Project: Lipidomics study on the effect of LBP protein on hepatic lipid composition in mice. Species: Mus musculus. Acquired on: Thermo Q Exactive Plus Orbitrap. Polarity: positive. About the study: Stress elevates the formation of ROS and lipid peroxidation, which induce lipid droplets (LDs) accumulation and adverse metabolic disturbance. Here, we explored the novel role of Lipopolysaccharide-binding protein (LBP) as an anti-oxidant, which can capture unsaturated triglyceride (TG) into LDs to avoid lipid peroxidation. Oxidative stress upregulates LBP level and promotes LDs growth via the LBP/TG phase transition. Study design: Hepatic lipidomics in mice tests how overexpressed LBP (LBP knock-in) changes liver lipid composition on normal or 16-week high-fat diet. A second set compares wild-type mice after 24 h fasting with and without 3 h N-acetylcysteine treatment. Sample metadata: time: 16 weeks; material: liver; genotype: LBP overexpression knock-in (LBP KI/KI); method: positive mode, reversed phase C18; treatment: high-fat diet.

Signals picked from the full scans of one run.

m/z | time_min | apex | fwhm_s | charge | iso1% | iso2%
624.2987 | 2.93 | 1.8e5 | 11 | - | - | -
524.1530 | 2.93 | 1.4e5 | 12 | - | - | -
411.3966 | 2.93 | 1.3e5 | 8 | - | - | -
566.3426 | 2.93 | 1.3e5 | 9 | - | - | -
623.2935 | 2.93 | 1.2e5 | 12 | - | - | -
441.4435 | 2.93 | 1.2e5 | 10 | - | - | -
524.5822 | 2.93 | 1.1e5 | 12 | - | - | -
211.1339 | 2.93 | 1.1e5 | 335 | - | - | -
660.2875 | 2.93 | 9.8e4 | 12 | - | - | -
229.1083 | 2.93 | 8.2e4 | 172 | - | - | -
246.2439 | 2.93 | 7.4e4 | 53 | - | - | -
354.3379 | 2.96 | 1.2e6 | 14 | 1 | 28 | -
608.3268 | 2.96 | 8.2e5 | 11 | 1 | 31 | 11
622.4112 | 2.96 | 4.1e5 | 18 | 1 | 29 | -
398.3760 | 2.96 | 2.7e5 | 11 | 1 | 27 | -
543.3467 | 2.96 | 2.0e5 | 10 | 2 | 63 | -
630.3099 | 2.96 | 2.0e5 | 11 | - | - | -
682.3310 | 2.96 | 1.5e5 | 14 | 1 | 38 | -
760.2244 | 2.96 | 1.0e5 | 18 | - | - | -
637.3441 | 2.96 | 9.0e4 | 7 | - | - | -
277.1811 | 2.96 | 8.2e4 | 26 | - | - | -
688.2863 | 2.96 | 7.9e4 | 14 | - | - | -
376.3201 | 2.98 | 1.3e6 | 10 | 1 | 20 | -
336.3273 | 2.98 | 7.6e5 | 12 | 1 | 22 | -
399.3961 | 2.98 | 4.3e5 | 12 | 1 | 26 | -
371.1026 | 2.98 | 1.2e5 | 10 | - | - | -
511.5218 | 2.98 | 1.1e5 | 5 | - | - | -
278.2474 | 2.98 | 1.0e5 | 12 | - | - | -
455.4589 | 2.98 | 8.9e4 | 10 | - | - | -
263.1654 | 2.98 | 8.9e4 | 281 | - | - | -
712.0119 | 2.98 | 8.1e4 | 10 | - | - | -
632.2926 | 2.98 | 7.7e4 | 16 | - | - | -
319.3009 | 2.98 | 7.6e4 | 8 | - | - | -
295.1917 | 2.98 | 7.4e4 | 373 | - | - | -
550.3891 | 3.00 | 9.2e5 | 12 | 1 | 30 | -
260.2384 | 3.00 | 2.0e5 | 10 | - | - | -
393.2987 | 3.00 | 1.1e5 | 19 | - | - | -
413.3865 | 3.00 | 1.0e5 | 14 | - | - | -
555.1791 | 3.00 | 1.0e5 | 11 | - | - | -
212.2018 | 3.00 | 9.2e4 | 22 | - | - | -
619.5056 | 3.00 | 9.2e4 | 15 | - | - | -
312.2544 | 3.00 | 7.6e4 | 143 | - | - | -
554.1783 | 3.02 | 1.6e5 | 12 | - | - | -
524.2994 | 3.02 | 9.9e4 | 8 | - | - | -
572.3712 | 3.02 | 8.5e4 | 10 | - | - | -
435.1840 | 3.02 | 7.6e4 | 8 | - | - | -
253.1446 | 3.02 | 7.6e4 | 67 | - | - | -
373.2967 | 3.02 | 7.5e4 | 61 | - | - | -
231.1239 | 3.05 | 1.5e5 | 364 | - | - | -
1005.6916 | 3.05 | 9.1e4 | 7 | - | - | -
334.2966 | 3.05 | 7.3e4 | 298 | - | - | -
537.5379 | 3.07 | 2.3e5 | 8 | 1 | 36 | -
526.2906 | 3.09 | 6.6e5 | 12 | 1 | 29 | -
588.2615 | 3.09 | 2.8e5 | 11 | 1 | 29 | -
566.2792 | 3.09 | 2.7e5 | 11 | 1 | 32 | -
963.6455 | 3.09 | 1.7e5 | 10 | 1 | 67 | -
583.4472 | 3.09 | 1.0e5 | 10 | - | - | -
985.6269 | 3.09 | 8.3e4 | 8 | - | - | -
536.2458 | 3.09 | 8.1e4 | 8 | - | - | -
604.2338 | 3.09 | 7.5e4 | 10 | - | - | -
667.4828 | 3.09 | 7.4e4 | 12 | 2 | 70 | -
504.3084 | 3.12 | 2.0e6 | 12 | 1 | 27 | 5
464.3155 | 3.12 | 2.5e5 | 11 | 1 | 35 | -
594.2786 | 3.12 | 1.5e5 | 14 | - | - | -
624.2593 | 3.12 | 1.2e5 | 11 | - | - | -
327.3383 | 3.12 | 8.4e4 | 18 | - | - | -
542.2646 | 3.12 | 7.6e4 | 11 | - | - | -
270.3167 | 3.14 | 8.5e5 | 11 | 1 | 20 | -
265.2538 | 3.14 | 7.1e5 | 20 | 1 | 21 | -
304.2623 | 3.14 | 5.0e5 | 20 | 1 | 24 | -
247.2432 | 3.14 | 2.5e5 | 19 | 1 | 21 | -
434.2210 | 3.14 | 1.6e5 | 19 | - | - | -
520.2827 | 3.14 | 1.3e5 | 12 | - | - | -
656.2500 | 3.14 | 1.1e5 | 12 | - | - | -
441.2555 | 3.14 | 8.8e4 | 19 | - | - | -
407.2600 | 3.14 | 8.6e4 | 18 | - | - | -
328.2588 | 3.14 | 8.5e4 | 275 | - | - | -
237.1497 | 3.14 | 7.9e4 | 296 | - | - | -
366.2332 | 3.16 | 4.6e5 | 19 | 1 | 18 | -
283.2648 | 3.16 | 1.1e5 | 74 | - | - | -
508.3424 | 3.18 | 1.8e5 | 12 | 1 | 36 | -
382.2057 | 3.18 | 1.1e5 | 16 | - | - | -
468.4075 | 3.18 | 8.9e4 | 10 | - | - | -
502.2089 | 3.18 | 8.3e4 | 19 | - | - | -
282.2950 | 3.21 | 1.2e5 | 18 | - | - | -
623.4557 | 3.23 | 7.4e4 | 6 | 2 | 75 | -
350.2556 | 3.25 | 9.1e4 | 27 | - | - | -
256.2284 | 3.27 | 1.6e5 | 11 | - | - | -
411.1837 | 3.30 | 1.3e5 | 11 | - | - | -
430.3661 | 3.32 | 1.0e6 | 11 | 1 | 24 | -
473.4336 | 3.32 | 7.9e5 | 11 | 1 | 32 | -
226.1813 | 3.32 | 6.6e5 | 12 | 1 | 14 | -
487.4493 | 3.32 | 5.9e5 | 11 | 1 | 33 | -
227.2129 | 3.32 | 3.8e5 | 11 | - | - | -
444.3821 | 3.32 | 2.3e5 | 12 | - | - | -
459.4179 | 3.32 | 2.0e5 | 11 | - | - | -
272.2314 | 3.32 | 1.1e5 | 54 | - | - | -
221.1762 | 3.32 | 1.0e5 | 11 | - | - | -
479.1714 | 3.32 | 9.9e4 | 8 | - | - | -
250.1789 | 3.34 | 1.8e6 | 11 | 1 | 13 | -
